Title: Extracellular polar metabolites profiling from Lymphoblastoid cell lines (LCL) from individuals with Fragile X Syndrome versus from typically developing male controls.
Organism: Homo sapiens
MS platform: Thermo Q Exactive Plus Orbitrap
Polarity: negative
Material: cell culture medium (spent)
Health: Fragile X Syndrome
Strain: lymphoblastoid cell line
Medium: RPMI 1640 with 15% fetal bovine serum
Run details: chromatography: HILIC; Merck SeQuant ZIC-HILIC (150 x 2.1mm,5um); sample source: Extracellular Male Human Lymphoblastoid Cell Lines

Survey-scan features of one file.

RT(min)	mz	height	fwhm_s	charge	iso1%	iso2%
5.35	187.041	4.6e7	19	1	7	2
5.35	186.045	1.2e7	20	1	9	27
5.37	94.979	3.1e6	24	-	-	-
5.39	89.023	9.4e8	6	1	4	-
5.39	209.948	1.1e6	16	-	-	-
5.39	103.039	1.0e6	13	-	-	-
5.44	146.965	4.1e6	16	-	-	-
5.44	89.026	2.8e6	7	-	-	-
5.44	161.913	2.3e6	11	-	-	-
5.44	89.032	7.9e5	4	-	-	-
5.46	130.086	3.1e7	16	-	-	-
5.46	115.919	5.4e5	13	-	-	-
5.46	685.201	5.2e5	21	1	36	15
5.49	89.023	1.8e8	6	-	-	-
5.56	76.969	8.8e5	66	-	-	-
5.56	213.012	8.7e5	7	-	-	-
5.56	129.031	7.6e5	6	-	-	-
5.58	81.044	7.0e5	76	-	-	-
5.58	342.097	5.0e5	17	-	-	-
5.58	95.024	4.6e5	11	-	-	-
5.61	116.927	2.5e6	13	-	-	-
5.61	126.904	2.2e6	7	-	-	-
5.61	83.024	2.1e6	7	-	-	-
5.61	128.029	1.8e6	6	-	-	-
5.61	128.026	7.8e5	11	-	-	-
5.63	228.960	2.1e6	17	-	-	-
5.63	128.030	1.6e6	6	-	-	-
5.63	194.905	9.1e5	20	-	-	-
5.63	127.987	8.6e5	6	-	-	-
5.65	128.019	8.4e5	6	-	-	-
5.65	93.033	7.2e5	113	-	-	-
5.65	128.080	6.9e5	9	-	-	-
5.65	229.958	4.7e5	20	-	-	-
5.68	89.023	7.7e7	8	-	-	-
5.68	227.960	2.1e7	18	-	-	-
5.68	129.031	1.8e6	16	-	-	-
5.68	225.966	1.1e6	17	-	-	-
5.68	111.019	6.0e5	17	-	-	-
5.70	128.034	4.8e8	16	1	6	1
5.70	279.060	3.2e6	20	-	-	-
